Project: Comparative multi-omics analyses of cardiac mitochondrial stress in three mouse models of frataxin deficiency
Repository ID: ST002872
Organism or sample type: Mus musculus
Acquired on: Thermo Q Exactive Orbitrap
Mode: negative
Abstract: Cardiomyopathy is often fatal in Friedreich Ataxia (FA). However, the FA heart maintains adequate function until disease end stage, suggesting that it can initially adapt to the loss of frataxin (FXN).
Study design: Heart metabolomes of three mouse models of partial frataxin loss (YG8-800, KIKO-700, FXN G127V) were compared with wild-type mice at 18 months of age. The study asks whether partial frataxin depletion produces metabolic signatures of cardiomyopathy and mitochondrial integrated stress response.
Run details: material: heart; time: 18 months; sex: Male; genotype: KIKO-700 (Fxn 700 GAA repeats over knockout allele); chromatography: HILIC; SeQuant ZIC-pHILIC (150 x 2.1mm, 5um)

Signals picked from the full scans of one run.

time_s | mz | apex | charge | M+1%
144 | 171.139 | 6.5e5 | 1 | 11
152 | 157.123 | 8.7e5 | 1 | 9
154 | 89.024 | 1.3e6 | - | -
154 | 129.019 | 5.5e5 | - | -
154 | 122.025 | 2.1e5 | - | -
165 | 187.007 | 2.9e6 | 1 | 8
165 | 271.985 | 2.2e5 | 1 | 6
169 | 239.033 | 3.4e5 | 1 | 8
170 | 153.019 | 3.4e5 | 1 | 7
170 | 122.025 | 2.0e5 | - | -
173 | 143.108 | 6.3e5 | 1 | 9
175 | 122.025 | 2.0e5 | - | -
178 | 242.176 | 3.9e5 | 1 | 14
178 | 129.092 | 2.3e5 | - | -
179 | 159.102 | 3.6e5 | - | -
187 | 122.025 | 1.8e5 | - | -
191 | 112.986 | 9.9e6 | 1 | 2
193 | 172.991 | 2.6e5 | 1 | 10
193 | 197.963 | 1.7e5 | - | -
207 | 89.024 | 1.2e6 | - | -
207 | 234.098 | 1.8e5 | 1 | 12
210 | 122.025 | 1.9e5 | - | -
212 | 121.041 | 1.9e5 | - | -
220 | 150.998 | 6.1e5 | - | -
220 | 122.025 | 1.9e5 | - | -
228 | 122.025 | 1.8e5 | - | -
244 | 119.947 | 2.6e5 | - | -
248 | 122.025 | 1.9e5 | - | -
255 | 131.071 | 2.8e5 | 1 | 8
264 | 122.025 | 1.7e5 | - | -
264 | 234.098 | 1.6e5 | - | -
267 | 146.966 | 7.9e5 | - | -
274 | 114.936 | 5.3e5 | - | -
274 | 123.902 | 2.8e5 | - | -
274 | 116.934 | 2.3e5 | - | -
276 | 89.024 | 1.1e6 | - | -
280 | 179.035 | 1.7e5 | 1 | 8
287 | 111.020 | 1.3e6 | 1 | 8
290 | 162.077 | 5.1e5 | 1 | 7
290 | 122.025 | 1.9e5 | - | -
295 | 192.067 | 1.9e5 | 1 | 11
298 | 233.103 | 3.4e5 | 1 | 9
298 | 122.025 | 1.7e5 | - | -
301 | 88.004 | 9.5e5 | - | -
303 | 206.085 | 2.0e6 | 1 | 8
318 | 124.991 | 5.4e5 | - | -
319 | 116.972 | 2.2e5 | - | -
320 | 326.131 | 2.1e5 | 1 | 14
320 | 326.126 | 1.8e5 | - | -
321 | 329.085 | 3.5e6 | 1 | 11
321 | 117.056 | 1.0e6 | - | -
323 | 326.110 | 3.0e7 | 1 | 12
323 | 302.066 | 1.0e7 | 1 | 10
323 | 266.089 | 6.4e6 | 1 | 11
323 | 89.024 | 1.2e6 | - | -
323 | 312.095 | 6.4e5 | 1 | 13
323 | 533.186 | 6.2e5 | 1 | 20
323 | 178.051 | 4.0e5 | - | -
323 | 348.092 | 2.2e5 | 1 | 15
324 | 134.047 | 1.4e7 | 1 | 6
324 | 112.986 | 4.5e5 | - | -
324 | 135.044 | 2.8e5 | 1 | 8
326 | 88.004 | 9.2e5 | - | -
326 | 124.991 | 5.4e5 | - | -
336 | 135.971 | 4.1e5 | - | -
338 | 89.024 | 1.2e6 | - | -
343 | 122.025 | 1.7e5 | - | -
348 | 112.052 | 3.4e6 | - | -
351 | 146.966 | 5.0e5 | - | -
353 | 144.066 | 1.7e5 | - | -
355 | 122.025 | 1.6e5 | - | -
361 | 73.029 | 1.9e5 | - | -
365 | 325.065 | 2.5e5 | 1 | 11
366 | 243.062 | 5.0e6 | 1 | 10
366 | 279.039 | 2.6e6 | 1 | 10
366 | 306.058 | 2.0e6 | 1 | 10
366 | 303.083 | 9.2e5 | 1 | 13
367 | 89.024 | 1.3e6 | - | -
367 | 88.004 | 9.6e5 | - | -
371 | 122.025 | 1.8e5 | - | -
374 | 287.161 | 7.7e5 | 1 | 15
376 | 151.061 | 2.1e5 | 1 | 6
381 | 220.009 | 2.6e5 | - | -
383 | 192.990 | 1.8e5 | - | -
384 | 135.031 | 5.8e6 | 1 | 6
385 | 293.052 | 2.8e5 | 1 | 11
386 | 217.034 | 3.5e5 | 1 | 8
390 | 96.970 | 2.2e5 | - | -
390 | 122.025 | 1.8e5 | - | -
393 | 134.895 | 2.8e5 | - | -
393 | 208.986 | 2.6e5 | - | -
397 | 299.006 | 1.8e5 | 1 | 11
401 | 229.048 | 1.6e5 | 1 | 8
402 | 115.040 | 2.6e5 | - | -
403 | 253.093 | 1.0e6 | 1 | 10
403 | 193.072 | 1.6e5 | 1 | 8
405 | 89.024 | 1.3e6 | - | -
406 | 103.040 | 1.6e6 | 1 | 5
407 | 146.966 | 5.2e5 | - | -
408 | 164.072 | 5.3e6 | 1 | 10
420 | 89.024 | 1.4e6 | - | -
420 | 158.118 | 5.5e5 | 1 | 9
420 | 202.108 | 2.9e5 | 1 | 10
420 | 262.129 | 2.1e5 | 1 | 13
420 | 212.090 | 1.8e5 | - | -
421 | 130.087 | 1.5e7 | 1 | 0
422 | 131.091 | 1.0e6 | 1 | 3
422 | 110.976 | 5.3e5 | - | -
422 | 155.002 | 1.8e5 | - | -
424 | 117.019 | 1.3e6 | - | -
424 | 180.033 | 3.6e5 | 1 | 7
424 | 132.012 | 2.2e5 | - | -
424 | 130.051 | 2.1e5 | - | -
424 | 122.025 | 1.9e5 | - | -
433 | 267.073 | 8.6e6 | 1 | 11
433 | 218.103 | 6.1e6 | 1 | 10
433 | 281.099 | 5.0e5 | 1 | 10
433 | 437.214 | 4.7e5 | 1 | 21
433 | 535.154 | 3.2e5 | 1 | 25
433 | 486.184 | 1.7e5 | 1 | 22
435 | 309.112 | 5.8e5 | 1 | 10
435 | 349.076 | 3.2e5 | 1 | 16
435 | 330.069 | 2.3e5 | 1 | 12
435 | 254.080 | 2.2e5 | 1 | 12
435 | 557.136 | 1.6e5 | 1 | 21
436 | 303.050 | 2.3e5 | 1 | 12
442 | 82.954 | 1.8e5 | - | -
443 | 129.019 | 5.8e5 | - | -
445 | 89.024 | 1.4e6 | - | -
446 | 233.030 | 2.1e5 | - | -
451 | 89.024 | 1.4e6 | - | -
455 | 141.017 | 3.0e6 | - | -
455 | 166.018 | 5.0e5 | - | -
455 | 299.006 | 2.1e5 | - | -
455 | 174.992 | 1.7e5 | - | -
463 | 103.040 | 4.9e6 | 1 | 5
463 | 129.019 | 6.4e5 | - | -
464 | 181.051 | 4.6e5 | 1 | 10
464 | 196.028 | 2.0e5 | 1 | 8
465 | 112.052 | 1.7e6 | - | -
465 | 226.996 | 1.3e6 | 1 | 6
465 | 242.078 | 3.1e5 | 1 | 9
465 | 208.986 | 3.0e5 | 1 | 8
465 | 142.998 | 1.9e5 | 1 | 5
465 | 226.012 | 1.8e5 | 1 | 9
467 | 103.040 | 5.9e6 | 1 | 5
467 | 223.082 | 2.1e6 | 1 | 8
467 | 148.044 | 1.9e6 | 1 | 6
467 | 203.083 | 1.1e6 | 1 | 11
467 | 199.038 | 3.6e5 | 1 | 8
468 | 258.075 | 3.1e5 | 1 | 11
468 | 163.061 | 2.9e5 | 1 | 8
468 | 285.094 | 2.9e5 | 1 | 9
469 | 178.018 | 2.1e6 | 1 | 6
469 | 89.024 | 1.6e6 | - | -
469 | 222.098 | 2.9e5 | 1 | 9
474 | 160.061 | 1.7e5 | 1 | 7
476 | 89.024 | 2.1e7 | - | -
477 | 243.062 | 1.9e5 | 1 | 9
479 | 89.024 | 1.5e8 | - | -
479 | 112.052 | 1.6e6 | - | -
483 | 89.024 | 2.6e8 | - | -
483 | 277.024 | 3.9e5 | 1 | 9
484 | 117.019 | 1.2e6 | - | -
484 | 75.009 | 5.3e5 | - | -
484 | 221.012 | 5.2e5 | - | -
484 | 261.046 | 2.4e5 | - | -
486 | 187.042 | 8.2e6 | 1 | 7
486 | 89.001 | 7.6e5 | - | -
486 | 307.035 | 3.9e5 | - | -
486 | 112.999 | 3.8e5 | - | -
486 | 291.057 | 2.0e5 | 1 | 12
487 | 89.021 | 2.5e6 | 1 | 4
487 | 186.045 | 2.1e6 | 1 | 7
487 | 201.038 | 1.4e6 | 1 | 6
487 | 179.056 | 1.1e6 | 1 | 9
487 | 89.047 | 1.0e6 | - | -
487 | 89.032 | 3.5e5 | - | -
488 | 89.002 | 1.3e6 | 1 | 4
488 | 89.020 | 6.0e5 | - | -
488 | 133.052 | 2.3e5 | - | -
489 | 89.046 | 1.4e6 | - | -
489 | 89.015 | 3.4e5 | - | -
489 | 88.909 | 3.1e5 | - | -
489 | 89.035 | 2.3e5 | - | -
489 | 89.012 | 2.1e5 | - | -
491 | 87.009 | 1.0e6 | - | -
491 | 125.001 | 3.7e5 | - | -
492 | 89.024 | 3.7e8 | 1 | 4
492 | 119.035 | 1.6e6 | - | -
492 | 71.014 | 2.9e5 | - | -
493 | 103.040 | 1.6e6 | - | -
493 | 171.027 | 8.4e5 | - | -
493 | 75.009 | 6.6e5 | - | -
493 | 247.013 | 5.6e5 | - | -
493 | 231.036 | 2.1e5 | - | -
493 | 115.021 | 1.6e5 | - | -
494 | 109.004 | 3.6e6 | - | -
494 | 89.028 | 2.2e6 | - | -
494 | 151.015 | 1.5e6 | - | -
494 | 89.046 | 1.0e6 | - | -
497 | 165.077 | 5.0e5 | 1 | 6
498 | 89.024 | 3.0e8 | - | -
498 | 112.052 | 1.5e6 | - | -
498 | 173.009 | 2.6e5 | - | -
498 | 117.075 | 2.4e5 | - | -
500 | 226.996 | 1.1e6 | - | -
500 | 122.025 | 1.9e5 | - | -
500 | 299.092 | 1.8e5 | 1 | 7
502 | 116.072 | 6.2e6 | 1 | 6
502 | 89.027 | 1.2e6 | - | -
502 | 117.019 | 1.2e6 | - | -
502 | 99.009 | 2.6e5 | - | -
503 | 151.026 | 8.7e5 | - | -
504 | 89.024 | 1.3e8 | - | -
505 | 114.056 | 2.4e6 | 1 | 5
505 | 282.084 | 2.2e5 | 1 | 15
507 | 254.015 | 1.3e6 | 1 | 6
507 | 130.087 | 6.3e5 | - | -
508 | 112.052 | 1.5e6 | - | -
508 | 236.004 | 4.5e5 | 1 | 7
508 | 138.019 | 1.9e5 | - | -
509 | 89.047 | 1.9e5 | - | -
510 | 146.966 | 8.4e5 | - | -
512 | 214.022 | 3.8e5 | 1 | 8
512 | 151.061 | 2.7e5 | - | -
512 | 237.091 | 2.2e5 | 1 | 10
512 | 152.002 | 1.9e5 | - | -
514 | 88.004 | 1.0e6 | - | -
514 | 112.999 | 3.4e5 | - | -
515 | 151.026 | 3.4e6 | 1 | 6
515 | 222.134 | 2.7e5 | 1 | 10
516 | 287.161 | 4.4e5 | 1 | 16
518 | 89.024 | 7.2e7 | - | -
524 | 89.027 | 3.9e5 | - | -
524 | 155.002 | 1.9e5 | - | -
524 | 89.002 | 1.6e5 | - | -
526 | 112.052 | 1.5e6 | - | -
527 | 92.975 | 2.7e5 | - | -
529 | 90.028 | 1.6e6 | - | -
529 | 122.025 | 2.0e5 | 1 | 8
530 | 220.119 | 5.1e6 | 1 | 10
530 | 146.082 | 2.2e6 | 1 | 6
530 | 381.224 | 1.6e5 | 1 | 20
530 | 206.103 | 1.6e5 | - | -
531 | 299.092 | 2.4e5 | - | -
531 | 196.074 | 2.3e5 | - | -
531 | 142.998 | 1.6e5 | - | -
534 | 117.019 | 1.2e6 | - | -
534 | 144.030 | 2.1e5 | 1 | 7
535 | 146.046 | 8.5e5 | 1 | 6
536 | 222.134 | 5.9e5 | 1 | 11
536 | 199.072 | 3.4e5 | 1 | 10
537 | 119.035 | 3.2e6 | - | -
537 | 308.116 | 1.6e5 | 1 | 13
539 | 215.033 | 7.9e5 | 1 | 7
539 | 179.056 | 3.2e5 | - | -
540 | 226.996 | 5.6e5 | 1 | 8
541 | 180.067 | 2.1e6 | - | -
542 | 129.019 | 6.7e5 | - | -
542 | 96.970 | 2.3e5 | - | -
542 | 242.052 | 1.7e5 | - | -
543 | 180.088 | 5.6e6 | 1 | 7
543 | 254.015 | 3.4e5 | 1 | 8
543 | 157.050 | 1.9e5 | - | -
545 | 217.003 | 2.2e6 | - | -
546 | 201.025 | 1.2e6 | 1 | 3
546 | 299.006 | 2.5e5 | 1 | 9
546 | 174.992 | 1.8e5 | - | -
546 | 138.023 | 1.6e5 | - | -
547 | 157.036 | 3.9e5 | - | -
547 | 146.966 | 3.4e5 | - | -
548 | 102.020 | 7.5e5 | 1 | 5
550 | 124.991 | 3.2e6 | 1 | 2
550 | 126.905 | 1.7e6 | - | -
550 | 189.040 | 1.2e6 | 1 | 8
550 | 129.019 | 6.4e5 | - | -
556 | 157.036 | 1.4e6 | 1 | 5
560 | 157.036 | 1.4e6 | 1 | 5
561 | 217.048 | 1.1e6 | 1 | 7
561 | 75.009 | 8.4e5 | - | -
562 | 181.072 | 2.0e6 | 1 | 7
562 | 192.088 | 1.8e5 | 1 | 9
565 | 89.024 | 2.1e7 | - | -
566 | 244.067 | 2.8e5 | 1 | 9
575 | 181.029 | 3.8e5 | 1 | 4
578 | 195.044 | 2.0e5 | - | -
582 | 89.024 | 1.9e7 | - | -
582 | 101.024 | 6.3e5 | - | -
582 | 784.149 | 1.7e5 | 1 | 35
583 | 215.033 | 3.8e6 | 1 | 7
583 | 242.052 | 8.7e5 | 1 | 7
584 | 252.066 | 2.2e5 | 1 | 10
585 | 88.040 | 1.4e6 | - | -
585 | 208.083 | 3.8e5 | 1 | 8
585 | 212.065 | 3.6e5 | - | -
588 | 101.024 | 6.9e5 | - | -
589 | 117.019 | 1.3e6 | - | -
589 | 149.045 | 2.3e5 | - | -
590 | 283.113 | 7.3e5 | 1 | 9
590 | 239.115 | 3.2e5 | 1 | 13
590 | 139.984 | 3.2e5 | - | -
590 | 310.115 | 1.8e5 | - | -
592 | 316.116 | 9.6e5 | 1 | 13
592 | 242.080 | 2.5e5 | - | -
593 | 130.051 | 8.6e5 | - | -
593 | 387.165 | 4.4e5 | 1 | 13
593 | 131.059 | 3.8e5 | - | -
594 | 310.125 | 1.9e6 | 1 | 11
594 | 105.019 | 1.1e6 | 1 | 4
594 | 89.044 | 8.1e5 | - | -
594 | 139.984 | 3.9e5 | - | -
594 | 88.037 | 1.6e5 | - | -
596 | 89.044 | 9.3e5 | - | -
596 | 523.270 | 2.0e5 | 1 | 22
598 | 392.201 | 8.8e5 | 1 | 15
598 | 131.059 | 5.2e5 | 1 | 6
599 | 130.062 | 4.3e7 | 1 | 0
599 | 261.131 | 2.4e6 | 1 | 9
599 | 131.065 | 2.0e6 | 1 | 9
599 | 141.017 | 1.1e6 | - | -
599 | 131.046 | 3.7e5 | - | -
599 | 654.339 | 3.5e5 | 1 | 24
599 | 785.408 | 2.5e5 | 1 | 31
600 | 89.024 | 1.5e7 | - | -
600 | 117.019 | 1.4e6 | - | -
600 | 126.031 | 6.2e5 | - | -
600 | 166.039 | 3.0e5 | - | -
600 | 107.996 | 1.8e5 | - | -
601 | 88.040 | 3.1e7 | 1 | 3
601 | 135.030 | 1.0e6 | - | -
601 | 119.054 | 4.1e5 | - | -
602 | 290.088 | 1.7e5 | 1 | 19
604 | 90.028 | 5.1e5 | - | -
605 | 125.018 | 8.7e5 | - | -
605 | 103.040 | 4.1e5 | - | -
606 | 118.051 | 1.3e7 | 1 | 4
606 | 298.114 | 2.4e6 | 1 | 12
606 | 112.999 | 3.5e5 | - | -
606 | 99.009 | 2.2e5 | - | -
607 | 112.052 | 2.0e7 | 1 | 5
607 | 228.081 | 4.7e5 | 1 | 13
607 | 113.049 | 2.1e5 | - | -
608 | 154.062 | 1.5e7 | 1 | 7
608 | 334.125 | 1.2e6 | 1 | 13
608 | 367.105 | 1.0e6 | 1 | 14
608 | 126.031 | 9.5e5 | 1 | 6
608 | 129.019 | 9.2e5 | - | -
608 | 143.035 | 6.1e5 | - | -
608 | 110.036 | 4.4e5 | - | -
608 | 74.025 | 3.2e5 | - | -
608 | 366.109 | 2.5e5 | - | -
608 | 155.059 | 1.9e5 | - | -
610 | 179.056 | 3.0e6 | - | -
610 | 113.024 | 8.3e5 | 1 | 5
610 | 116.035 | 5.9e5 | - | -
610 | 161.045 | 5.2e5 | - | -
610 | 239.077 | 5.2e5 | 1 | 10
610 | 268.104 | 2.2e5 | 1 | 12
610 | 178.072 | 1.6e5 | - | -
611 | 117.019 | 1.4e6 | - | -
611 | 87.009 | 5.7e5 | - | -
611 | 71.014 | 3.0e5 | - | -
611 | 122.976 | 1.7e5 | - | -
612 | 89.024 | 1.5e7 | - | -
612 | 88.004 | 9.9e5 | - | -
612 | 101.024 | 9.9e5 | 1 | 4
612 | 287.052 | 1.6e5 | - | -
613 | 215.033 | 4.1e6 | 1 | 7
613 | 129.019 | 9.6e5 | - | -
613 | 242.052 | 7.0e5 | 1 | 7
613 | 160.061 | 3.3e5 | - | -
613 | 180.059 | 2.0e5 | - | -
614 | 245.043 | 6.4e6 | 1 | 7
614 | 124.007 | 1.1e6 | - | -
614 | 288.076 | 4.8e5 | 1 | 9
614 | 135.971 | 3.3e5 | - | -
617 | 88.040 | 1.0e7 | - | -
617 | 108.012 | 1.1e6 | 1 | 2
617 | 155.002 | 3.1e5 | - | -
618 | 135.030 | 4.6e6 | 1 | 5
618 | 271.004 | 6.5e5 | - | -
618 | 165.040 | 4.2e5 | 1 | 4
618 | 304.071 | 3.6e5 | 1 | 11
619 | 167.021 | 1.8e6 | 1 | 6
619 | 126.031 | 9.1e5 | - | -
619 | 323.079 | 2.4e5 | 1 | 10
619 | 79.957 | 1.7e5 | - | -
621 | 292.036 | 1.1e6 | 1 | 7
621 | 90.028 | 4.5e5 | - | -
624 | 206.010 | 2.5e5 | - | -
625 | 116.035 | 6.0e5 | - | -
627 | 124.007 | 3.2e8 | - | -
627 | 999.107 | 4.1e5 | - | -
627 | 127.006 | 3.6e5 | - | -
628 | 749.079 | 1.3e6 | 1 | 22
628 | 874.094 | 1.0e6 | 1 | 39
628 | 103.040 | 3.9e5 | - | -
628 | 936.601 | 2.2e5 | 1 | 78
629 | 249.022 | 3.8e7 | 1 | 4
